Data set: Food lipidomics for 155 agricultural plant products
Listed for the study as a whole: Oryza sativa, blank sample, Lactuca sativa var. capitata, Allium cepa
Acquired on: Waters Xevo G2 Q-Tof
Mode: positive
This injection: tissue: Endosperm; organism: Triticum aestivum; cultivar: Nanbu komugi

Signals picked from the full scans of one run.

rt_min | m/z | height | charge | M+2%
3.00 | 193.127 | 7.0e2 | - | -
3.00 | 439.324 | 6.1e2 | - | -
3.00 | 566.376 | 5.9e2 | - | -
3.00 | 139.051 | 1.0e3 | - | -
3.00 | 197.117 | 9.4e2 | - | -
3.00 | 288.175 | 7.9e2 | - | -
3.00 | 213.185 | 7.4e2 | - | -
3.00 | 784.464 | 5.9e2 | - | -
3.00 | 187.093 | 9.5e2 | - | -
3.00 | 213.148 | 7.3e2 | - | -
3.00 | 235.133 | 6.9e2 | - | -
3.00 | 800.501 | 6.6e2 | - | -
3.00 | 156.111 | 6.5e2 | - | -
3.01 | 269.138 | 8.8e2 | - | -
3.01 | 239.131 | 8.4e2 | - | -
3.01 | 195.140 | 7.6e2 | - | -
3.01 | 153.092 | 7.6e2 | - | -
3.01 | 684.539 | 7.3e2 | 1 | -
3.01 | 374.330 | 6.5e2 | 1 | -
3.01 | 251.182 | 1.2e3 | - | -
3.01 | 209.121 | 1.1e3 | - | -
3.01 | 269.247 | 9.2e2 | - | -
3.01 | 241.142 | 7.1e2 | - | -
3.02 | 213.114 | 1.4e3 | - | -
3.02 | 170.133 | 1.4e3 | - | -
3.02 | 205.088 | 1.2e3 | - | -
3.02 | 155.069 | 6.1e2 | - | -
3.02 | 267.120 | 6.0e2 | - | -
3.02 | 155.108 | 1.3e3 | - | -
3.02 | 237.150 | 7.8e2 | - | -
3.03 | 262.162 | 9.1e2 | - | -
3.03 | 590.403 | 8.3e2 | - | -
3.03 | 211.103 | 6.3e2 | - | -
3.03 | 171.149 | 1.1e3 | - | -
3.03 | 311.290 | 9.6e2 | - | -
3.03 | 269.243 | 7.5e2 | - | -
3.03 | 195.105 | 7.3e2 | - | -
3.04 | 260.152 | 1.0e3 | - | -
3.04 | 280.159 | 6.3e2 | - | -
3.04 | 607.424 | 1.4e3 | 1 | -
3.04 | 311.302 | 1.3e3 | - | -
3.04 | 255.159 | 1.1e3 | - | -
3.04 | 243.124 | 8.6e2 | - | -
3.04 | 267.163 | 7.2e2 | - | -
3.04 | 255.123 | 7.1e2 | - | -
3.04 | 397.271 | 7.0e2 | - | -
3.04 | 151.099 | 6.7e2 | - | -
3.04 | 284.293 | 5.9e2 | - | -
3.04 | 441.370 | 1.0e3 | - | -
3.04 | 146.982 | 6.4e2 | - | -
3.04 | 241.216 | 6.0e2 | - | -
3.04 | 234.138 | 5.8e2 | - | -
3.05 | 171.102 | 1.1e3 | - | -
3.05 | 153.091 | 1.0e3 | - | -
3.05 | 293.177 | 7.3e2 | - | -
3.05 | 413.265 | 6.6e2 | - | -
3.05 | 381.301 | 1.7e3 | - | -
3.05 | 115.076 | 1.2e3 | - | -
3.05 | 359.314 | 1.1e3 | - | -
3.05 | 137.094 | 1.0e3 | - | -
3.05 | 111.082 | 6.7e2 | - | -
3.05 | 243.164 | 6.7e2 | - | -
3.05 | 151.116 | 6.2e2 | - | -
3.06 | 225.114 | 1.2e3 | - | -
3.06 | 237.146 | 9.9e2 | - | -
3.06 | 239.124 | 9.2e2 | - | -
3.06 | 237.185 | 8.5e2 | - | -
3.06 | 318.202 | 8.3e2 | - | -
3.06 | 211.098 | 7.6e2 | - | -
3.06 | 274.165 | 7.2e2 | - | -
3.06 | 288.183 | 7.1e2 | - | -
3.06 | 502.406 | 6.9e2 | - | -
3.06 | 125.094 | 6.8e2 | - | -
3.06 | 269.138 | 6.8e2 | - | -
3.06 | 257.136 | 6.3e2 | - | -
3.06 | 272.188 | 5.9e2 | - | -
3.07 | 283.114 | 6.1e2 | - | -
3.07 | 426.306 | 5.9e2 | - | -
3.07 | 269.247 | 7.7e2 | - | -
3.07 | 199.096 | 7.7e2 | - | -
3.07 | 195.100 | 6.3e2 | - | -
3.08 | 229.143 | 1.4e3 | - | -
3.08 | 255.195 | 1.3e3 | - | -
3.08 | 419.312 | 8.5e2 | - | -
3.08 | 305.245 | 7.5e2 | - | -
3.08 | 123.085 | 1.0e3 | - | -
3.08 | 187.098 | 8.9e2 | - | -
3.08 | 271.160 | 8.7e2 | - | -
3.08 | 253.179 | 7.5e2 | - | -
3.08 | 384.351 | 6.8e2 | - | -
3.08 | 223.136 | 6.0e2 | - | -
3.08 | 213.113 | 1.1e3 | - | -
3.08 | 113.060 | 7.7e2 | - | -
3.08 | 139.054 | 7.6e2 | - | -
3.08 | 225.151 | 7.6e2 | - | -
3.08 | 229.149 | 7.5e2 | - | -
3.08 | 246.172 | 7.3e2 | - | -
3.08 | 197.155 | 6.1e2 | - | -
3.09 | 157.087 | 1.5e3 | - | -
3.09 | 425.303 | 1.2e3 | - | -
3.09 | 244.159 | 8.5e2 | - | -
3.09 | 103.113 | 7.0e2 | - | -
3.09 | 262.171 | 6.9e2 | - | -
3.09 | 285.170 | 6.3e2 | - | -
3.09 | 257.141 | 5.9e2 | - | -
3.10 | 245.138 | 9.6e2 | - | -
3.10 | 227.206 | 7.2e2 | - | -
3.10 | 425.318 | 6.1e2 | - | -
3.10 | 139.079 | 5.9e2 | - | -
3.11 | 190.956 | 1.2e3 | - | -
3.11 | 310.309 | 9.4e2 | - | -
3.11 | 241.143 | 7.3e2 | - | -
3.11 | 218.143 | 7.2e2 | - | -
3.11 | 134.115 | 6.6e2 | - | -
3.12 | 181.123 | 5.9e2 | - | -
3.12 | 427.356 | 1.3e3 | - | -
3.12 | 190.961 | 1.1e3 | - | -
3.12 | 173.117 | 7.1e2 | - | -
3.12 | 165.092 | 5.9e2 | - | -
3.13 | 171.141 | 7.8e2 | - | -
3.13 | 179.108 | 6.5e2 | - | -
3.14 | 121.122 | 8.0e2 | - | -
3.15 | 974.646 | 1.4e3 | 1 | -
3.15 | 244.155 | 1.2e3 | - | -
3.15 | 280.172 | 1.1e3 | - | -
3.15 | 141.092 | 1.0e3 | - | -
3.15 | 243.118 | 7.5e2 | - | -
3.15 | 179.101 | 7.5e2 | - | -
3.15 | 139.075 | 7.4e2 | - | -
3.16 | 422.330 | 1.7e3 | - | -
3.16 | 974.633 | 1.6e3 | - | -
3.16 | 255.161 | 9.8e2 | - | -
3.16 | 229.109 | 8.3e2 | - | -
3.16 | 269.175 | 6.4e2 | - | -
3.17 | 260.149 | 1.1e3 | - | -
3.17 | 134.120 | 1.1e3 | - | -
3.17 | 255.121 | 8.6e2 | - | -
3.17 | 318.197 | 8.3e2 | - | -
3.18 | 524.390 | 1.1e3 | 1 | -
3.18 | 197.118 | 1.0e3 | - | -
3.18 | 150.028 | 9.0e2 | - | -
3.18 | 300.183 | 6.4e2 | - | -
3.18 | 225.109 | 6.0e2 | - | -
3.19 | 434.363 | 1.6e3 | 1 | -
3.19 | 185.122 | 9.1e2 | - | -
3.19 | 193.123 | 6.0e2 | - | -
3.20 | 209.118 | 7.4e2 | - | -
3.20 | 167.074 | 7.2e2 | - | -
3.20 | 139.044 | 6.7e2 | - | -
3.20 | 215.126 | 6.1e2 | - | -
3.21 | 803.554 | 1.4e3 | 1 | 30
3.21 | 478.353 | 1.4e3 | - | -
3.21 | 239.131 | 1.2e3 | - | -
3.21 | 408.311 | 9.4e2 | - | -
3.21 | 185.117 | 8.8e2 | - | -
3.21 | 246.139 | 8.8e2 | - | -
3.21 | 113.134 | 6.2e2 | - | -
3.22 | 799.616 | 1.2e3 | - | -
3.22 | 167.108 | 1.2e3 | - | -
3.22 | 193.146 | 8.4e2 | - | -
3.22 | 269.142 | 6.2e2 | - | -
3.23 | 450.353 | 1.7e3 | - | -
3.23 | 205.090 | 8.8e2 | - | -
3.23 | 804.511 | 6.4e2 | - | -
3.23 | 246.173 | 5.8e2 | - | -
3.24 | 251.186 | 1.0e3 | - | -
3.25 | 280.168 | 9.4e2 | - | -
3.25 | 151.096 | 7.1e2 | - | -
3.25 | 257.138 | 5.9e2 | - | -
3.26 | 388.343 | 1.4e3 | - | -
3.26 | 479.357 | 7.9e2 | - | -
3.26 | 281.177 | 6.7e2 | - | -
3.28 | 395.361 | 9.0e2 | - | -
3.29 | 419.317 | 1.1e3 | - | -
3.29 | 227.201 | 8.6e2 | - | -
3.29 | 169.124 | 8.6e2 | - | -
3.29 | 337.313 | 8.2e2 | - | -
3.29 | 267.161 | 7.9e2 | - | -
3.29 | 167.112 | 6.9e2 | - | -
3.29 | 225.148 | 6.9e2 | - | -
3.30 | 129.104 | 1.0e3 | - | -
3.30 | 211.095 | 8.3e2 | - | -
3.30 | 139.075 | 6.8e2 | - | -
3.31 | 288.178 | 9.0e2 | - | -
3.31 | 119.090 | 7.3e2 | - | -
3.31 | 672.500 | 6.6e2 | - | -
3.32 | 811.497 | 1.7e3 | 1 | -
3.32 | 833.475 | 1.4e3 | - | -
3.32 | 776.583 | 1.1e3 | - | -
3.32 | 173.083 | 8.3e2 | - | -
3.32 | 201.117 | 6.4e2 | - | -
3.32 | 269.138 | 6.4e2 | - | -
3.33 | 487.440 | 1.4e3 | - | -
3.33 | 137.094 | 1.0e3 | - | -
3.33 | 657.418 | 8.2e2 | - | -
3.33 | 127.111 | 6.9e2 | - | -
3.33 | 195.099 | 6.8e2 | - | -
3.33 | 829.536 | 5.9e2 | - | -
3.34 | 617.430 | 1.7e3 | - | -
3.34 | 469.426 | 1.5e3 | - | -
3.34 | 244.156 | 1.0e3 | - | -
3.34 | 430.365 | 9.3e2 | - | -
3.34 | 431.386 | 6.8e2 | - | -
3.34 | 450.358 | 6.3e2 | - | -
3.35 | 197.115 | 8.5e2 | - | -
3.36 | 228.199 | 1.5e3 | - | -
3.36 | 372.312 | 1.0e3 | - | -
3.36 | 538.388 | 9.8e2 | - | -
3.36 | 975.654 | 7.4e2 | - | -
3.36 | 144.984 | 6.8e2 | - | -
3.36 | 220.118 | 6.8e2 | - | -
3.37 | 211.134 | 1.8e3 | - | -
3.37 | 798.571 | 1.7e3 | 1 | -
3.37 | 449.342 | 1.1e3 | - | -
3.39 | 312.327 | 1.7e3 | - | -
3.39 | 777.546 | 1.5e3 | - | -
3.39 | 657.432 | 1.4e3 | - | -
3.39 | 601.390 | 1.4e3 | - | -
3.39 | 635.452 | 1.3e3 | 1 | -
3.39 | 213.150 | 9.8e2 | - | -
3.39 | 171.107 | 8.1e2 | - | -
3.39 | 185.111 | 5.9e2 | - | -
3.40 | 405.299 | 9.8e2 | - | -
3.40 | 245.143 | 7.4e2 | - | -
3.40 | 833.497 | 6.4e2 | - | -
3.41 | 615.494 | 1.3e3 | - | -
3.41 | 171.104 | 1.0e3 | - | -
3.41 | 800.574 | 1.0e3 | - | -
3.41 | 197.118 | 9.7e2 | - | -
3.41 | 185.118 | 7.9e2 | - | -
3.41 | 280.161 | 7.2e2 | - | -
3.42 | 183.110 | 8.3e2 | - | -
3.42 | 217.107 | 6.4e2 | - | -
3.44 | 157.087 | 9.6e2 | - | -
3.44 | 223.136 | 9.4e2 | - | -
3.44 | 318.184 | 5.9e2 | - | -
3.44 | 169.122 | 5.9e2 | - | -
3.46 | 171.149 | 1.4e3 | - | -
3.46 | 229.143 | 1.1e3 | - | -
3.46 | 195.136 | 8.2e2 | - | -
3.46 | 211.091 | 7.2e2 | - | -
3.46 | 271.157 | 6.6e2 | - | -
3.48 | 371.317 | 1.5e3 | - | -
3.48 | 244.159 | 6.5e2 | - | -
3.48 | 436.343 | 6.3e2 | - | -
3.48 | 111.081 | 5.9e2 | - | -
3.52 | 427.367 | 1.1e3 | - | -
3.52 | 464.367 | 1.1e3 | - | -
3.52 | 633.517 | 6.4e2 | - | -
3.55 | 275.165 | 9.7e2 | - | -
3.55 | 269.133 | 7.7e2 | - | -
3.55 | 209.115 | 7.1e2 | - | -
3.55 | 642.532 | 6.1e2 | - | -
3.57 | 190.959 | 1.5e3 | - | -
3.57 | 830.563 | 9.0e2 | - | -
3.57 | 253.143 | 8.7e2 | - | -
3.57 | 450.344 | 8.3e2 | - | -
3.57 | 457.269 | 7.4e2 | - | -
3.57 | 422.322 | 6.6e2 | - | -
3.57 | 269.173 | 6.4e2 | - | -
3.59 | 715.502 | 1.2e3 | 1 | -
3.59 | 786.527 | 1.1e3 | - | -
3.59 | 450.352 | 8.7e2 | - | -
3.59 | 241.144 | 7.6e2 | - | -
3.59 | 552.430 | 6.0e2 | - | -
3.61 | 269.242 | 6.0e2 | - | -
3.65 | 799.587 | 1.1e3 | - | -
3.65 | 205.087 | 1.1e3 | - | -
3.65 | 139.077 | 6.9e2 | - | -
3.68 | 170.127 | 1.8e3 | - | -
3.68 | 129.100 | 1.3e3 | - | -
3.68 | 441.296 | 8.3e2 | - | -
3.68 | 246.171 | 7.2e2 | - | -
3.68 | 139.047 | 6.3e2 | - | -
3.70 | 664.500 | 8.5e2 | - | -
3.70 | 609.513 | 7.2e2 | - | -
3.70 | 155.072 | 6.1e2 | - | -
3.72 | 789.535 | 1.7e3 | - | -
3.72 | 288.176 | 1.3e3 | - | -
3.72 | 255.192 | 9.0e2 | - | -
3.72 | 171.137 | 7.7e2 | - | -
3.72 | 211.096 | 6.6e2 | - | -
3.72 | 680.514 | 6.0e2 | - | -
3.72 | 234.135 | 5.9e2 | - | -
3.74 | 229.143 | 1.3e3 | - | -
3.74 | 280.160 | 6.3e2 | - | -
3.74 | 253.147 | 5.8e2 | - | -
3.75 | 824.417 | 1.7e3 | - | -
3.75 | 260.150 | 1.5e3 | - | -
3.75 | 763.533 | 1.2e3 | - | -
3.75 | 167.108 | 1.1e3 | - | -
3.75 | 449.338 | 7.4e2 | - | -
3.77 | 167.106 | 8.3e2 | - | -
3.79 | 255.158 | 1.0e3 | - | -
3.79 | 245.141 | 8.1e2 | - | -
3.79 | 209.117 | 6.1e2 | - | -
3.82 | 201.112 | 1.0e3 | - | -
3.82 | 267.152 | 9.0e2 | - | -
3.82 | 179.109 | 7.0e2 | - | -
3.82 | 260.158 | 5.9e2 | - | -
3.85 | 155.104 | 8.6e2 | - | -
3.85 | 257.144 | 7.4e2 | - | -
3.85 | 269.178 | 6.9e2 | - | -
3.85 | 283.158 | 5.9e2 | - | -
3.89 | 151.097 | 8.5e2 | - | -
3.89 | 139.074 | 6.4e2 | - | -
3.92 | 775.560 | 1.1e3 | - | -
3.96 | 195.123 | 8.5e2 | - | -
3.96 | 246.175 | 7.0e2 | - | -
3.99 | 790.563 | 1.6e3 | 1 | -
4.02 | 759.550 | 1.1e3 | - | -
4.09 | 130.159 | 6.0e2 | - | -
4.12 | 193.139 | 8.3e2 | - | -
4.15 | 808.586 | 1.6e3 | - | -
4.15 | 767.568 | 1.2e3 | - | -
4.15 | 183.101 | 1.1e3 | - | -
4.15 | 715.520 | 8.9e2 | - | -
4.19 | 628.549 | 7.6e2 | - | -
4.19 | 213.115 | 6.5e2 | - | -
4.23 | 781.536 | 1.2e3 | - | -
4.26 | 184.075 | 5.8e2 | - | -
4.39 | 652.550 | 1.8e3 | - | -
4.43 | 195.138 | 6.4e2 | - | -
4.43 | 309.222 | 6.2e2 | - | -
4.46 | 211.138 | 1.1e3 | - | -
4.46 | 251.188 | 1.0e3 | - | -
4.46 | 255.157 | 8.5e2 | - | -
4.49 | 211.134 | 1.2e3 | - | -
4.49 | 582.545 | 6.0e2 | - | -
4.49 | 274.164 | 5.9e2 | - | -
4.53 | 779.553 | 1.6e3 | - | -
4.53 | 288.186 | 5.9e2 | - | -
4.55 | 538.520 | 1.2e3 | - | -
4.55 | 271.160 | 8.2e2 | - | -
4.55 | 197.157 | 6.9e2 | - | -
4.58 | 171.154 | 9.3e2 | - | -
4.58 | 171.103 | 7.0e2 | - | -
4.61 | 826.636 | 1.6e3 | - | -
4.61 | 267.144 | 6.5e2 | - | -
4.61 | 241.146 | 6.1e2 | - | -
4.64 | 781.587 | 1.2e3 | - | -
4.64 | 267.160 | 5.9e2 | - | -
4.66 | 121.123 | 1.5e3 | - | -
4.66 | 197.119 | 9.3e2 | - | -
4.66 | 809.565 | 7.5e2 | - | -
4.66 | 103.112 | 7.3e2 | - | -
4.66 | 976.721 | 6.7e2 | - | -
4.66 | 193.120 | 6.6e2 | - | -
4.70 | 147.936 | 1.7e3 | - | -
4.70 | 749.598 | 5.9e2 | - | -
4.72 | 399.342 | 1.0e3 | - | -
4.72 | 498.490 | 8.7e2 | - | -
4.72 | 141.092 | 8.1e2 | - | -
4.72 | 239.127 | 6.6e2 | - | -
4.72 | 139.050 | 6.2e2 | - | -
4.75 | 251.184 | 1.3e3 | - | -
4.75 | 213.110 | 7.0e2 | - | -
4.77 | 594.505 | 1.7e3 | - | -
4.77 | 540.545 | 1.7e3 | - | -
4.77 | 157.087 | 8.1e2 | - | -
4.77 | 171.138 | 6.9e2 | - | -
4.78 | 785.578 | 1.8e3 | - | -
4.78 | 597.487 | 1.2e3 | - | -
4.78 | 195.137 | 7.2e2 | - | -
4.80 | 776.611 | 1.3e3 | - | -
4.80 | 800.608 | 1.2e3 | - | -
4.80 | 734.581 | 6.4e2 | - | -
4.82 | 778.642 | 1.8e3 | - | -
4.82 | 610.573 | 1.7e3 | - | -
4.82 | 763.599 | 1.4e3 | - | -
4.82 | 193.144 | 1.2e3 | - | -
4.82 | 276.148 | 9.4e2 | - | -
4.82 | 151.099 | 7.6e2 | - | -
4.82 | 153.091 | 6.5e2 | - | -
4.85 | 620.526 | 1.3e3 | - | -
4.85 | 269.246 | 1.1e3 | - | -
4.85 | 796.582 | 6.9e2 | - | -
4.87 | 171.150 | 1.6e3 | - | -
4.87 | 787.596 | 1.4e3 | - | -
4.87 | 167.108 | 9.8e2 | - | -
4.87 | 371.310 | 9.2e2 | - | -
4.87 | 253.144 | 7.5e2 | - | -
4.87 | 139.078 | 6.6e2 | - | -
4.88 | 183.102 | 1.8e3 | - | -
4.88 | 241.142 | 6.6e2 | - | -
4.89 | 211.133 | 1.3e3 | - | -
4.89 | 185.116 | 1.3e3 | - | -
4.89 | 251.189 | 1.2e3 | - | -
4.89 | 566.553 | 9.7e2 | - | -
4.89 | 134.116 | 6.9e2 | - | -
4.89 | 197.115 | 6.6e2 | - | -
4.89 | 155.070 | 6.1e2 | - | -
4.89 | 255.161 | 8.2e2 | - | -
4.89 | 255.197 | 6.0e2 | - | -
4.90 | 759.570 | 1.2e3 | - | -
4.90 | 229.144 | 1.1e3 | - | -
4.90 | 778.612 | 9.0e2 | - | -
4.90 | 171.099 | 8.8e2 | - | -
4.90 | 463.450 | 7.8e2 | - | -
4.90 | 227.203 | 7.5e2 | - | -
